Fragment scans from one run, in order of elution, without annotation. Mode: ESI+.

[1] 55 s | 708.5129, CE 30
55.027,0.023; 55.030,0.020; 57.070,0.049; 327.078,0.035; 383.141,0.182; 439.204,0.478; 495.267,1.000; 551.329,0.541; 607.392,0.511; 663.455,0.575

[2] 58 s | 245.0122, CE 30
164.047,0.044; 165.055,1.000; 245.012,0.391

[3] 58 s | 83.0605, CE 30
56.050,0.022; 83.060,1.000

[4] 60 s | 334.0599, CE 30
95.086,0.741; 131.049,0.551; 178.230,0.696; 198.913,1.000; 219.103,0.653; 225.838,0.625

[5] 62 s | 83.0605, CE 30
56.050,0.019; 83.060,1.000

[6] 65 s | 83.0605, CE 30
56.050,0.021; 83.061,1.000

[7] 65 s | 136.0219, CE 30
109.011,0.030; 136.022,1.000

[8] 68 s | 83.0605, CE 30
56.050,0.021; 83.061,1.000

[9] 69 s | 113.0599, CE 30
64.063,0.057; 69.034,0.886; 70.065,0.249; 96.081,0.151; 113.060,1.000

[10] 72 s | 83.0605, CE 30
56.050,0.025; 83.061,1.000

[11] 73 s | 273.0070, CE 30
193.050,1.000; 256.192,0.044; 273.007,0.187

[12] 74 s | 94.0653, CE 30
67.055,0.005; 94.065,1.000

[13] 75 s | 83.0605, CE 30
56.050,0.020; 83.061,1.000

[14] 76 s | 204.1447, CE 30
51.034,0.009; 51.037,0.007; 116.109,0.006; 144.104,0.142; 204.145,1.000

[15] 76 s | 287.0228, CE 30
133.065,0.057; 147.044,0.840; 161.060,0.105; 165.055,0.090; 189.055,0.090; 197.800,0.043; 205.050,0.056; 206.058,0.115; 207.066,1.000; 238.111,0.055; 241.133,0.081; 251.119,0.052; 269.129,0.534; 287.023,0.535

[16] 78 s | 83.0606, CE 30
56.050,0.021; 83.061,1.000

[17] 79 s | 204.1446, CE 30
118.065,0.025; 124.076,0.013; 144.104,0.129; 200.146,0.023; 204.145,1.000

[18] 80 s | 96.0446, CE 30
68.050,0.034; 96.045,1.000

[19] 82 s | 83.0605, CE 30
56.050,0.021; 83.061,1.000

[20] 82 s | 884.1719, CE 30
163.039,1.000; 242.996,0.483; 337.093,0.580; 354.120,0.331; 417.049,0.295; 434.076,0.251

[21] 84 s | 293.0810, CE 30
150.091,0.638; 199.932,1.000; 229.088,0.638; 262.252,0.716; 275.091,0.768

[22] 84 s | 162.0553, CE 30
144.045,0.005; 162.055,1.000

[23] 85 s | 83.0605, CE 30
56.050,0.021; 83.061,1.000

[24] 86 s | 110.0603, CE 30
82.065,0.027; 110.060,1.000

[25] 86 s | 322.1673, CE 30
63.041,0.632; 97.969,0.572; 262.254,0.666; 304.120,1.000

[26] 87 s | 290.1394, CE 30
84.081,0.025; 99.044,0.076; 102.091,0.107; 147.044,0.036; 161.060,0.079; 171.045,0.026; 188.090,0.023; 189.055,1.000; 200.149,0.033; 218.101,0.071; 242.248,0.040; 244.097,0.027; 272.094,0.033; 290.142,0.886

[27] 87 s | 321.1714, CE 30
60.075,0.248; 137.060,1.000; 303.127,0.456

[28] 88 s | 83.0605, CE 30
56.050,0.020; 83.060,1.000

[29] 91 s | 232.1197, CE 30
110.060,0.113; 152.071,1.000

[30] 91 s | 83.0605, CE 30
56.050,0.022; 83.061,1.000

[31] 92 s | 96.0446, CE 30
68.050,0.035; 96.044,1.000

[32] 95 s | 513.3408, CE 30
70.065,0.302; 86.097,0.185; 155.082,0.074; 172.108,1.000

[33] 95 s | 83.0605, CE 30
56.050,0.023; 83.060,1.000

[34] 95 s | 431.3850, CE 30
81.070,1.000; 95.086,0.714; 109.101,0.725; 175.148,0.598; 304.183,0.805

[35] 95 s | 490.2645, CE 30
194.091,0.050; 197.071,0.007; 254.734,0.008; 307.175,0.098; 393.869,0.008; 490.265,1.000

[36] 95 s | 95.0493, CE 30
67.054,0.451; 95.049,1.000

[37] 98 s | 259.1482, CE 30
64.986,0.687; 122.927,0.617; 150.930,0.540; 200.050,1.000; 231.108,0.560

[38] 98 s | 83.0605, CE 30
56.050,0.025; 83.061,1.000

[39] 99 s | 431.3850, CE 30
81.070,0.796; 87.845,0.482; 87.853,0.472; 88.428,0.588; 95.086,1.000; 112.568,0.498; 236.687,0.569; 251.509,0.567; 296.372,0.499

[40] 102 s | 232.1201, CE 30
110.060,0.120; 152.071,1.000

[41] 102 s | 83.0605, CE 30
56.050,0.022; 83.060,1.000

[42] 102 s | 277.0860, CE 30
171.137,0.524; 197.038,0.512; 198.775,1.000; 210.997,0.488; 240.100,0.458; 260.105,0.399

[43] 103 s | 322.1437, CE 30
142.852,0.438; 151.068,0.435; 277.087,0.467; 304.120,1.000

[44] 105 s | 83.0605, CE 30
56.050,0.020; 83.060,1.000

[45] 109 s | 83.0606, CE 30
56.050,0.023; 83.060,1.000

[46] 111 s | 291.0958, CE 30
291.096,1.000; 291.173,0.009

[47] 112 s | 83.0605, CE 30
56.050,0.019; 83.060,1.000

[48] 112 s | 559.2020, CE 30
291.096,1.000

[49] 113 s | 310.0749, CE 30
229.111,0.079; 230.118,1.000; 310.075,0.203

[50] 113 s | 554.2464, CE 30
181.115,0.053; 211.109,0.278; 266.071,0.055; 269.114,1.000; 408.191,0.053; 552.198,0.060

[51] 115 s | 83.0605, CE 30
56.050,0.022; 83.061,1.000

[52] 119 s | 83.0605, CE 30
56.050,0.020; 83.060,1.000

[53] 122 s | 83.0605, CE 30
56.050,0.020; 83.060,1.000

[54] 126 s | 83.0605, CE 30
56.050,0.019; 83.061,1.000

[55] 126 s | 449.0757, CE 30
145.029,0.043; 163.039,1.000; 242.996,0.242

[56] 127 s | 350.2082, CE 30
63.091,0.062; 151.095,0.086; 160.076,1.000; 182.101,0.071; 197.965,0.094; 197.983,0.177; 287.138,0.706; 304.157,0.087; 305.149,0.477; 322.133,0.077

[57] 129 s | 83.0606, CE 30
56.050,0.024; 83.061,1.000

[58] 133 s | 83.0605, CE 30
56.050,0.023; 83.061,1.000

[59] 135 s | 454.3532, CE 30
86.971,0.433; 277.221,0.525; 304.170,0.614; 454.353,1.000

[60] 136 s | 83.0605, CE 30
56.050,0.022; 83.061,1.000

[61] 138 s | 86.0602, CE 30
69.034,0.066; 86.060,1.000

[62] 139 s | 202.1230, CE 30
86.119,0.012; 95.957,0.010; 114.092,0.018; 152.072,0.017; 160.098,0.011; 184.097,0.014; 200.184,0.019; 202.123,1.000

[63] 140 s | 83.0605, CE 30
56.050,0.018; 83.061,1.000

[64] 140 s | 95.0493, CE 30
67.055,0.242; 95.049,1.000

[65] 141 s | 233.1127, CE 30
102.043,0.193; 106.054,0.200; 115.074,0.191; 142.997,0.272; 153.075,0.298; 160.022,0.399; 164.191,0.185; 216.087,1.000

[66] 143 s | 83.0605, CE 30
56.050,0.019; 83.061,1.000

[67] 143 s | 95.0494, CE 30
67.054,0.237; 95.049,1.000

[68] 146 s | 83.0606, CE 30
56.050,0.017; 83.061,1.000

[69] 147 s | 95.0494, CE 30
67.054,0.225; 95.050,1.000

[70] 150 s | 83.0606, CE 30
56.050,0.022; 83.061,1.000

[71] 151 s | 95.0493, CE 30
67.055,0.454; 95.049,1.000

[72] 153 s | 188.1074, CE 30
144.081,0.006; 188.107,1.000

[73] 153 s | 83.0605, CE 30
56.050,0.022; 83.061,1.000

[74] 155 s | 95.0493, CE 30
67.055,0.170; 95.049,1.000

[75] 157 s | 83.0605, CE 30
56.050,0.021; 83.061,1.000

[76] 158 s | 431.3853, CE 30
67.054,0.407; 69.070,0.422; 70.065,0.590; 81.070,1.000; 83.086,0.822; 85.065,0.414; 117.919,0.380; 122.003,0.392; 204.151,0.533; 312.298,0.561

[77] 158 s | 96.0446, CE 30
79.042,0.259; 96.045,1.000

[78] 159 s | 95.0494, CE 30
67.054,0.440; 95.049,1.000

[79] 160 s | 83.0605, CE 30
56.050,0.020; 83.061,1.000

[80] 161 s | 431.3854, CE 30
70.065,0.920; 81.070,1.000; 98.892,0.538; 107.086,0.571; 175.148,0.569; 228.196,0.527; 304.177,0.723; 357.140,0.515

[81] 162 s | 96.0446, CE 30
79.042,0.283; 96.045,1.000

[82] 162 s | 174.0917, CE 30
174.055,0.010; 174.092,1.000; 174.126,0.025

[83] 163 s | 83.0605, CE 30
56.050,0.023; 83.061,1.000

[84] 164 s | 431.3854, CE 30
70.065,0.663; 81.070,1.000; 95.086,0.934; 164.149,0.600; 173.132,0.682; 315.072,0.725

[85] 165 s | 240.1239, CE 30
89.060,0.151; 180.066,0.094; 195.065,0.134; 202.084,0.107; 222.075,0.104; 222.113,0.334; 240.122,1.000

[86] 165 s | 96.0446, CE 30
79.042,0.271; 96.045,1.000

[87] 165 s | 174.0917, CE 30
174.046,0.006; 174.092,1.000; 174.128,0.011

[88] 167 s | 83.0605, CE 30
56.050,0.019; 83.061,1.000

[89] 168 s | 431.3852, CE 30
67.054,0.567; 73.103,0.539; 81.070,0.621; 95.085,1.000; 107.086,0.600; 289.993,0.546; 343.702,0.554

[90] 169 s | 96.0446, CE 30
79.042,0.257; 96.045,1.000

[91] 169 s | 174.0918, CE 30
174.055,0.009; 174.092,1.000; 174.128,0.020; 174.186,0.008

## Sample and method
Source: Homo sapiens
Instrument: Thermo Q Exactive Plus Orbitrap
Material: jejunum lumen supernatant
Method: HILIC, positive mode
Time: time point 13
Run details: factor: Time point 13
Project: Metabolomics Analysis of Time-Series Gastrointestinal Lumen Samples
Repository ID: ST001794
